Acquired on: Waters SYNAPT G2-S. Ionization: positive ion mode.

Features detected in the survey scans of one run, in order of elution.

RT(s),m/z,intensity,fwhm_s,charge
611,631.274,2.7e2,67,-
611,588.712,2.4e2,28,-
616,333.151,5.0e2,92,-
616,274.171,4.1e2,95,-
616,164.128,3.8e2,48,-
616,150.128,3.7e2,51,-
616,150.977,3.0e2,100,-
616,308.207,2.8e2,48,-
616,126.078,2.6e2,44,-
616,127.086,2.4e2,52,-
619,495.338,1.2e3,20,-
619,339.288,1.1e3,23,-
619,514.877,5.0e2,56,-
619,166.109,3.3e2,43,-
619,725.299,3.3e2,40,-
619,154.097,3.2e2,60,-
619,359.204,2.9e2,100,-
619,251.127,2.7e2,36,-
619,130.087,2.0e2,24,-
619,395.236,1.9e2,33,-
624,182.058,7.5e2,199,-
624,335.126,7.3e2,33,-
624,194.128,4.7e2,56,-
624,175.132,3.7e2,156,-
624,133.077,3.5e2,223,-
624,452.832,3.2e2,84,-
624,221.164,3.0e2,60,-
624,259.094,2.8e2,51,-
624,130.160,2.1e2,24,-
624,438.855,2.0e2,24,-
627,303.104,5.1e2,72,-
627,285.204,4.1e2,168,-
627,370.870,3.5e2,28,-
627,352.813,3.4e2,33,-
627,352.897,3.4e2,179,-
627,163.086,1.8e2,35,-
631,338.284,1.0e3,15,-
631,139.087,4.7e2,103,-
631,549.188,4.5e2,12,-
631,227.126,3.9e2,79,-
631,342.853,3.8e2,28,-
631,417.116,3.2e2,31,-
631,844.690,2.3e2,31,-
631,447.270,2.1e2,28,-
631,577.242,2.0e2,59,-
635,162.103,7.7e2,120,-
635,637.244,4.3e2,67,-
635,376.217,3.7e2,211,-
635,740.756,2.5e2,44,-
635,126.111,2.3e2,33,-
635,257.100,2.0e2,36,-
635,206.190,1.8e2,56,-
639,409.271,1.4e3,23,-
639,122.097,1.3e3,220,-
639,301.162,6.2e2,97,-
639,157.084,5.9e2,83,-
639,176.118,5.7e2,240,-
639,195.121,3.6e2,56,-
639,132.080,3.3e2,43,-
639,377.177,2.6e2,28,-
639,209.139,2.3e2,52,-
639,181.113,2.3e2,71,-
639,556.772,2.1e2,44,-
643,178.123,4.4e2,136,-
643,245.136,4.2e2,87,-
643,151.087,3.4e2,33,-
643,353.208,2.9e2,77,-
643,206.128,2.8e2,33,-
647,553.880,8.3e2,12,-
647,430.912,7.7e2,200,-
647,382.316,7.0e2,56,-
647,189.114,6.2e2,39,-
647,294.938,4.0e2,76,-
647,277.103,2.9e2,52,-
647,430.385,2.5e2,43,-
647,572.833,2.3e2,28,-
647,565.236,2.1e2,41,-
647,221.117,1.9e2,24,-
652,638.214,2.2e3,15,1
652,245.100,8.9e2,156,-
652,213.146,8.5e2,143,-
652,193.132,4.5e2,148,-
652,240.005,3.8e2,51,-
652,177.102,3.0e2,83,-
652,259.152,2.9e2,95,-
652,402.358,2.8e2,126,-
652,192.149,2.4e2,68,-
655,233.078,9.1e2,127,-
655,151.124,6.1e2,128,-
655,215.090,4.8e2,156,-
655,166.108,3.1e2,80,-
655,249.048,2.7e2,76,-
655,231.099,2.3e2,75,-
655,172.153,2.3e2,44,-
655,207.125,2.2e2,62,-
655,617.245,2.1e2,56,-
655,536.165,2.1e2,28,-
655,792.768,1.7e2,24,-
655,200.118,1.7e2,31,-
658,441.296,1.6e3,20,-
